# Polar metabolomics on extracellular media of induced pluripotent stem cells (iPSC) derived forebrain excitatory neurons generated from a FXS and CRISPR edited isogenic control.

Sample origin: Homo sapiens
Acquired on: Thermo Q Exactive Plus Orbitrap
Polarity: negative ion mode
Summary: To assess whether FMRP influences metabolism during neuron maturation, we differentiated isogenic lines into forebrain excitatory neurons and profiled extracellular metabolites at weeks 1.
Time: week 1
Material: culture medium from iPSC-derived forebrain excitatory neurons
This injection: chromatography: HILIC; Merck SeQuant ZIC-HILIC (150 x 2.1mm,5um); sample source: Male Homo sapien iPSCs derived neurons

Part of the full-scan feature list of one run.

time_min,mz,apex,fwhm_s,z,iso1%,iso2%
4.98,148.048,4.0e5,16,-,-,-
4.98,243.062,3.2e5,14,-,-,-
4.98,170.996,2.9e5,36,-,-,-
4.98,416.098,2.9e5,26,-,-,-
5.00,118.040,1.3e6,33,-,-,-
5.00,148.051,1.3e6,36,-,-,-
5.00,120.056,1.2e6,27,-,-,-
5.00,130.040,1.2e6,58,-,-,-
5.00,180.066,9.6e5,14,1,11,-
5.00,249.049,3.8e5,26,1,16,-
5.00,164.080,3.2e5,13,-,-,-
5.00,196.062,3.1e5,26,-,-,-
5.00,166.075,3.0e5,16,-,-,-
5.00,192.066,2.8e5,26,-,-,-
5.00,228.089,2.7e5,19,-,-,-
5.02,237.124,1.2e6,30,1,15,-
5.02,166.053,8.9e5,6,-,-,-
5.02,164.078,5.5e5,7,-,-,-
5.10,106.040,9.7e6,6,-,-,-
5.10,109.039,1.9e6,20,-,-,-
5.12,166.053,8.8e5,6,-,-,-
5.14,89.023,5.3e6,6,-,-,-
5.14,328.046,1.4e6,17,1,10,2
5.21,135.030,5.5e5,20,-,-,-
5.21,292.140,4.0e5,24,1,14,5
5.24,166.053,1.0e6,7,-,-,-
5.26,93.033,5.4e5,39,-,-,-
5.31,89.023,2.6e7,10,1,3,1
5.31,106.040,9.1e6,17,-,-,-
5.31,94.979,1.2e6,29,-,-,-
5.31,76.969,3.4e5,102,-,-,-
5.33,166.053,1.0e6,17,-,-,-
5.43,89.023,1.6e7,6,-,-,-
5.43,146.965,9.5e5,10,-,-,-
5.43,131.090,8.6e5,13,-,-,-
5.46,322.069,7.3e5,5,1,9,4
5.48,130.086,1.4e7,13,-,-,-
5.48,209.948,5.1e5,6,-,-,-
5.48,188.092,3.1e5,20,-,-,-
5.50,134.046,5.7e5,33,-,-,-
5.53,109.039,2.6e6,7,-,-,-
5.53,91.029,1.4e6,30,1,6,-
5.53,118.040,1.1e6,9,-,-,-
5.53,148.051,1.1e6,14,-,-,-
5.53,120.056,1.0e6,9,-,-,-
5.53,130.040,9.6e5,13,1,10,-
5.53,105.045,8.4e5,10,1,8,-
5.53,90.008,7.1e5,6,-,-,-
5.53,94.003,3.0e5,6,-,-,-
5.55,79.955,2.8e5,6,-,-,-
5.60,164.071,1.7e6,6,-,-,-
5.62,130.086,3.0e7,6,-,-,-
5.62,87.044,3.4e5,66,-,-,-
5.64,94.979,1.4e6,8,-,-,-
5.64,80.964,4.6e5,4,-,-,-
5.67,237.053,3.3e5,4,-,-,-
5.69,237.072,5.3e5,13,-,-,-
5.69,236.971,3.9e5,4,-,-,-
5.69,130.080,3.1e5,6,-,-,-
5.69,237.114,3.0e5,14,-,-,-
5.72,239.087,1.3e7,17,1,9,-
5.72,237.081,2.3e6,12,-,-,-
5.72,79.955,1.5e6,10,-,-,-
5.72,93.033,5.5e5,23,-,-,-
5.72,237.211,5.1e5,7,-,-,-
5.72,237.068,3.4e5,10,-,-,-
5.72,235.076,5.8e5,14,-,-,-
5.74,80.964,4.1e5,7,-,-,-
5.74,237.091,2.8e8,17,1,8,1
5.74,475.190,2.4e7,14,1,19,8
5.74,259.073,7.7e5,25,1,15,-
5.76,107.035,4.6e6,8,-,-,-
5.76,132.056,2.2e6,11,-,-,-
5.76,238.089,1.6e6,17,-,-,-
5.76,131.035,1.4e6,64,-,-,-
5.76,91.029,1.2e6,6,-,-,-
5.76,122.975,1.2e6,23,-,-,-
5.76,121.051,1.0e6,11,-,-,-
5.76,144.056,4.9e5,28,-,-,-
5.76,202.073,3.8e5,20,-,-,-
5.76,225.089,3.0e5,4,-,-,-
5.76,216.089,2.9e5,8,-,-,-
5.76,185.082,2.9e5,7,-,-,-
5.76,190.073,2.9e5,6,-,-,-
5.79,128.034,9.7e6,17,1,6,12
5.79,145.051,2.3e6,8,1,7,-
5.79,83.024,2.0e6,8,-,-,-
5.79,109.039,1.9e6,8,-,-,-
5.79,79.955,1.3e6,4,-,-,-
5.79,157.051,1.0e6,62,-,-,-
5.79,148.051,9.9e5,62,-,-,-
5.79,136.051,9.1e5,7,-,-,-
5.79,92.024,8.8e5,8,-,-,-
5.79,163.062,8.7e5,66,-,-,-
5.79,122.035,8.4e5,7,-,-,-
5.79,82.028,8.3e5,10,-,-,-
5.79,124.050,6.4e5,50,-,-,-
5.79,107.024,6.2e5,7,-,-,-
5.79,82.040,5.7e5,67,-,-,-
5.79,162.066,5.2e5,62,-,-,-
5.79,131.083,4.8e5,8,-,-,-
5.79,173.046,4.3e5,6,-,-,-
5.79,177.077,4.2e5,7,-,-,-
5.79,125.034,3.6e5,49,-,-,-
5.79,130.100,3.2e5,6,-,-,-
5.79,184.062,3.2e5,7,-,-,-
5.79,240.099,3.0e5,10,-,-,-
5.79,161.046,3.0e5,7,-,-,-
5.79,237.054,3.8e5,10,-,-,-
5.83,130.086,1.4e8,16,1,6,-
5.83,107.035,2.2e6,6,-,-,-
5.83,94.979,1.9e6,18,-,-,-
5.83,79.955,1.1e6,6,-,-,-
5.83,114.055,6.9e5,17,-,-,-
5.86,80.964,4.6e5,6,-,-,-
5.86,137.103,3.4e5,34,-,-,-
5.88,145.051,1.7e6,6,-,-,-
5.88,130.040,9.0e5,7,-,-,-
5.88,130.081,8.2e5,10,-,-,-
5.88,130.134,3.2e5,17,-,-,-
5.93,107.035,4.9e6,57,-,-,-
5.93,132.056,2.6e6,49,-,-,-
5.93,109.039,1.9e6,32,1,6,-
5.93,91.029,1.2e6,53,-,-,-
5.93,118.040,1.1e6,9,-,-,-
5.93,105.045,7.8e5,18,-,-,-
5.93,130.081,5.7e5,6,-,-,-
5.93,110.035,3.7e5,59,-,-,-
5.93,160.051,3.2e5,57,-,-,-
5.93,146.035,3.0e5,60,-,-,-
5.95,148.043,2.7e6,16,1,19,5
6.00,203.082,1.4e7,17,1,12,-
6.00,83.024,1.7e6,57,-,-,-
6.00,116.049,3.1e5,17,-,-,-
6.02,497.173,3.5e6,10,1,19,8
6.03,411.057,4.1e5,10,1,15,10
6.05,89.023,1.5e6,33,-,-,-
6.05,516.224,7.2e5,13,1,21,-
6.05,106.980,4.0e5,9,-,-,-
6.07,322.069,8.7e5,9,1,8,6
6.07,463.164,5.4e5,9,1,21,4
6.10,225.064,3.0e5,16,-,-,-
6.12,158.081,4.2e5,16,1,9,-
6.12,278.125,8.5e5,13,1,14,-
6.19,93.033,5.3e5,42,-,-,-
6.19,130.040,3.9e5,4,-,-,-
6.24,118.040,8.4e5,45,-,-,-
6.24,137.035,3.2e5,53,-,-,-
6.33,166.053,9.6e5,10,1,9,-
6.33,76.969,5.0e5,29,-,-,-
6.33,81.044,4.3e5,99,-,-,-
6.33,95.024,3.2e5,60,-,-,-
6.36,172.957,4.6e5,52,-,-,-
6.36,108.019,3.7e5,56,-,-,-
6.41,174.076,4.9e5,20,-,-,-
6.43,106.040,5.8e6,6,-,-,-
6.43,109.039,1.4e6,9,-,-,-
6.55,166.053,1.0e6,13,-,-,-
6.55,80.964,4.8e5,36,-,-,-
6.57,106.040,7.2e6,37,-,-,-
6.57,94.979,2.6e6,37,-,-,-
6.57,121.051,8.6e5,52,-,-,-
6.57,186.113,4.8e5,47,-,-,-
6.57,134.046,4.7e5,50,-,-,-
6.57,230.103,3.6e5,36,-,-,-
6.60,122.975,9.2e5,40,-,-,-
6.60,76.969,6.7e5,19,-,-,-
6.60,106.980,5.1e5,36,-,-,-
6.62,116.070,7.5e7,16,1,6,-
6.65,109.040,1.4e6,17,-,-,-
6.65,128.071,6.6e5,10,-,-,-
6.67,89.023,1.1e6,11,-,-,-
6.67,116.066,5.9e5,13,-,-,-
6.67,116.075,5.1e5,17,1,12,63
6.69,116.076,4.9e5,11,1,12,-
6.74,172.061,4.7e6,21,1,7,-
6.74,128.071,8.0e5,14,1,7,-
6.74,130.040,5.0e5,9,-,-,-
6.77,115.058,1.3e6,6,-,-,-
6.79,306.120,1.2e6,15,1,14,-
6.79,122.975,1.0e6,13,-,-,-
6.79,340.104,9.4e5,15,1,21,4
6.84,106.980,4.9e5,23,-,-,-
6.84,116.059,4.2e5,6,-,-,-
6.86,94.979,2.9e6,17,-,-,-
6.86,132.056,1.5e6,7,-,-,-
6.86,89.023,1.1e6,9,-,-,-
6.86,237.124,9.1e5,47,1,14,-
6.86,93.033,5.8e5,209,-,-,-
6.86,169.097,4.5e5,26,1,14,-
6.86,170.996,3.6e5,76,-,-,-
6.86,152.001,3.6e5,33,-,-,-
6.86,267.066,2.7e5,23,-,-,-
6.88,202.048,4.9e5,21,-,-,-
6.91,114.055,1.1e8,14,1,6,-
6.91,80.964,4.5e5,21,-,-,-
6.91,265.044,4.0e5,12,1,12,-
6.91,115.052,3.7e5,10,-,-,-
6.91,105.018,3.3e5,11,-,-,-
6.93,134.046,5.3e5,78,-,-,-
6.94,383.123,9.5e5,11,1,20,5
6.95,180.066,1.1e7,14,1,10,-
6.95,114.051,6.3e5,13,-,-,-
6.95,186.086,4.3e5,14,-,-,-
6.95,87.044,3.1e5,307,-,-,-
6.95,114.060,2.9e5,13,-,-,-
6.98,109.040,1.2e6,9,-,-,-
6.98,136.050,4.0e5,6,-,-,-
7.00,216.099,2.2e7,16,1,8,-
7.00,301.077,7.4e5,15,1,12,1
7.00,117.074,6.8e5,22,-,-,-
7.00,419.155,5.3e5,11,-,-,-
7.00,198.088,4.9e5,16,1,9,-
7.05,132.056,1.6e6,42,-,-,-
7.05,455.188,4.3e5,10,1,17,3
7.07,130.086,6.8e6,48,-,-,-
7.07,107.035,3.2e6,40,-,-,-
7.07,109.040,1.3e6,36,-,-,-
7.07,83.024,9.1e5,47,-,-,-
7.07,91.029,7.6e5,47,1,7,-
7.07,118.040,6.9e5,47,1,6,-
7.07,120.056,5.5e5,55,-,-,-
7.15,122.975,3.9e5,13,-,-,-
7.15,121.028,2.9e5,152,-,-,-
7.17,80.964,4.4e5,33,-,-,-
7.27,135.029,2.3e6,13,1,5,-
7.27,89.023,9.6e5,13,-,-,-
7.29,166.053,8.6e5,33,-,-,-
7.41,89.023,9.7e5,7,-,-,-
7.48,195.810,2.9e5,27,-,-,-
7.51,165.836,1.2e6,7,-,-,-
7.51,78.918,5.8e5,16,-,-,-
7.53,80.915,6.1e5,14,-,-,-
7.55,165.040,3.6e5,10,-,-,-
7.55,293.176,3.3e5,24,1,18,-
7.58,208.934,1.7e6,19,-,-,-
7.58,210.931,7.0e5,19,-,-,-
7.58,330.919,2.8e5,15,1,28,45
7.60,165.836,1.5e6,6,-,-,-
7.60,163.839,1.5e6,12,-,-,-
7.60,130.040,5.5e5,26,-,-,-
7.61,378.152,9.8e5,10,1,15,3
7.63,292.104,8.9e6,9,1,12,2
7.63,286.912,8.7e5,14,-,-,-
7.63,167.833,5.2e5,19,-,-,-
7.63,312.909,3.5e5,14,1,25,43
7.63,198.954,2.7e5,13,-,-,-
7.65,164.839,1.7e6,14,-,-,-
7.65,89.023,1.1e6,14,-,-,-
7.68,130.888,4.1e6,10,1,11,42
7.68,128.891,3.5e6,10,1,12,-
7.68,92.927,1.7e6,13,-,-,-
7.68,96.968,1.6e6,16,-,-,-
7.68,94.924,1.2e6,14,-,-,-
7.68,166.834,6.8e5,14,-,-,-
7.68,98.966,6.8e5,17,-,-,-
7.68,144.869,4.6e5,10,-,-,-
7.68,146.866,4.5e5,10,-,-,-
7.70,162.842,1.9e6,16,-,-,-
7.70,232.924,1.0e6,14,-,-,-
7.70,285.046,9.5e5,12,-,-,-
7.70,80.964,4.9e5,27,-,-,-
7.70,288.909,3.8e5,14,-,-,-
7.70,168.831,3.4e5,14,-,-,-
7.70,246.057,2.9e5,16,-,-,-
7.72,163.839,1.5e6,9,-,-,-
7.72,165.836,1.5e6,9,-,-,-
7.72,207.068,3.6e5,13,-,-,-
7.73,280.104,6.9e6,12,1,11,2
7.73,379.115,4.2e5,9,1,19,3
7.73,250.093,3.2e5,10,-,-,-
7.73,236.114,3.0e5,10,1,15,-
7.75,217.048,1.4e7,13,1,7,36
7.75,181.071,2.7e6,14,1,8,-
7.75,160.061,2.4e6,12,1,7,2
7.75,236.077,3.9e5,10,1,10,-
7.75,132.867,3.0e5,30,-,-,-
7.77,106.040,5.7e6,10,-,-,-
7.77,132.056,1.8e6,13,-,-,-
7.77,142.050,4.9e5,29,-,-,-
7.77,152.871,2.9e5,20,-,-,-
7.77,170.832,2.9e5,27,-,-,-
7.80,134.894,5.1e5,29,-,-,-
7.80,197.807,4.0e5,27,-,-,-
7.80,338.063,2.9e5,9,1,12,29
7.89,215.032,1.2e7,16,1,7,36
7.89,94.979,1.8e6,14,-,-,-
7.89,176.009,4.9e5,10,-,-,-
7.92,89.023,1.4e6,24,1,3,-
7.92,300.130,3.7e5,10,1,13,-
7.94,72.008,6.3e5,6,-,-,-
7.96,118.045,3.2e5,11,-,-,-
8.01,118.050,4.8e7,14,1,5,-
8.01,74.023,3.6e6,14,1,2,-
8.01,259.091,2.4e6,10,1,8,1
8.01,306.100,5.5e5,13,-,-,-
8.01,203.028,3.5e5,11,-,-,-
8.04,298.115,7.9e6,13,1,11,2
8.04,94.979,2.2e6,6,-,-,-
8.04,132.056,1.2e6,6,-,-,-
8.04,113.023,4.5e5,11,-,-,-
8.04,80.964,4.3e5,7,-,-,-
8.04,290.088,3.6e5,11,1,15,8
8.06,130.086,4.9e6,16,-,-,-
8.06,165.040,8.6e5,14,1,5,-
8.11,107.035,3.5e6,13,1,5,-
8.11,88.039,2.1e6,7,-,-,-
8.11,91.029,8.4e5,10,-,-,-
8.11,136.051,6.7e5,33,-,-,-
8.11,92.024,6.5e5,14,-,-,-
8.11,90.008,6.3e5,29,-,-,-
8.11,118.040,6.2e5,19,-,-,-
8.11,105.045,4.9e5,29,-,-,-
8.11,295.103,4.5e5,10,1,9,-
8.16,130.050,2.4e6,13,1,5,-
8.18,310.115,5.5e5,12,1,12,4
8.18,80.964,4.1e5,91,-,-,-
8.20,88.039,3.7e6,7,1,3,-
8.20,76.969,5.6e5,35,-,-,-
8.20,331.114,4.6e5,13,1,12,2
8.20,101.023,4.5e5,23,-,-,-
8.20,334.126,3.5e5,13,-,-,-
8.20,176.043,3.0e5,13,-,-,-
8.23,154.061,1.8e7,24,1,7,1
8.23,130.086,4.4e6,32,-,-,-
8.23,116.071,3.3e6,141,-,-,-
8.23,179.055,8.6e5,24,1,6,-
8.23,366.109,7.8e5,19,-,-,-
8.23,307.115,4.7e5,12,1,13,-
8.23,71.012,4.2e5,22,-,-,-
8.23,93.045,3.6e5,26,-,-,-
8.25,367.105,2.9e6,19,1,13,3
8.25,161.045,8.6e5,30,-,-,-
8.28,85.028,3.0e5,35,-,-,-
8.30,128.034,1.3e6,9,-,-,-
8.32,325.126,1.1e6,11,1,12,3
8.32,113.023,9.7e5,24,-,-,-
8.32,322.114,8.6e5,16,1,12,1
8.35,145.061,1.8e7,14,1,6,-
8.35,127.050,1.6e6,16,-,-,-
8.35,121.028,3.6e5,45,-,-,-
8.35,165.018,2.8e5,16,-,-,-
8.37,193.035,9.3e6,14,1,7,1
8.37,124.006,8.8e5,14,-,-,-
8.37,83.024,5.0e5,7,-,-,-
8.37,136.051,4.2e5,10,-,-,-
8.37,175.024,3.9e5,14,-,-,-
8.38,313.113,1.1e6,13,1,10,-
8.44,128.034,1.8e6,9,-,-,-
8.44,167.043,4.0e5,20,-,-,-
8.47,266.088,9.3e5,13,1,11,-
8.49,487.179,1.3e6,11,1,19,5
8.49,131.045,1.0e6,16,1,5,-
8.49,146.045,3.9e5,16,-,-,-
8.54,118.040,5.7e5,10,1,8,-
8.54,136.051,5.3e5,9,1,8,-
8.54,473.163,3.3e5,10,1,20,-
8.56,341.109,1.2e6,14,1,13,-
8.56,496.179,8.5e5,14,1,21,5
8.56,122.035,5.7e5,30,-,-,-
8.56,133.051,5.3e5,32,-,-,-
8.56,120.056,5.0e5,40,-,-,-
8.59,404.105,2.9e5,14,1,15,3
8.64,83.024,8.4e5,33,-,-,-
8.64,136.051,5.1e5,12,-,-,-
8.66,104.034,4.1e6,6,-,-,-
8.66,132.056,1.3e6,19,-,-,-
8.66,131.035,8.8e5,39,-,-,-
8.66,118.040,5.6e5,12,-,-,-
8.66,76.969,5.4e5,27,-,-,-
8.66,108.019,2.9e5,22,-,-,-
8.71,446.152,5.9e5,13,-,-,-
8.81,231.060,2.3e6,14,1,7,-
8.81,174.040,1.5e6,6,-,-,-
8.81,281.087,1.2e6,16,1,9,2
8.81,89.023,7.5e5,19,-,-,-
8.83,74.023,2.0e6,16,1,2,-
8.85,104.034,1.3e7,16,1,4,-
8.85,76.969,5.5e5,6,-,-,-
8.85,151.062,5.4e5,13,-,-,-
8.85,189.012,4.6e5,16,-,-,-
8.88,174.040,2.2e6,7,1,7,-
8.93,109.039,1.0e6,9,-,-,-
8.95,130.086,4.7e6,20,-,-,-
8.95,118.040,5.7e5,25,-,-,-
9.00,136.043,3.3e5,9,-,-,-
9.02,90.970,3.1e5,6,-,-,-
9.07,118.050,5.5e5,26,-,-,-
9.10,130.086,3.9e6,38,-,-,-
9.10,94.979,2.5e6,180,-,-,-
9.10,90.008,3.2e5,6,-,-,-
9.12,109.039,1.2e6,17,-,-,-
9.12,89.023,7.4e5,10,-,-,-
9.12,136.051,4.5e5,12,1,8,-
9.12,92.024,4.1e5,23,-,-,-
9.17,112.039,5.3e5,22,-,-,-
9.17,172.957,4.0e5,32,-,-,-
9.19,90.970,3.1e5,10,-,-,-
9.20,294.083,1.2e6,12,1,11,3
9.22,136.051,3.6e5,7,-,-,-
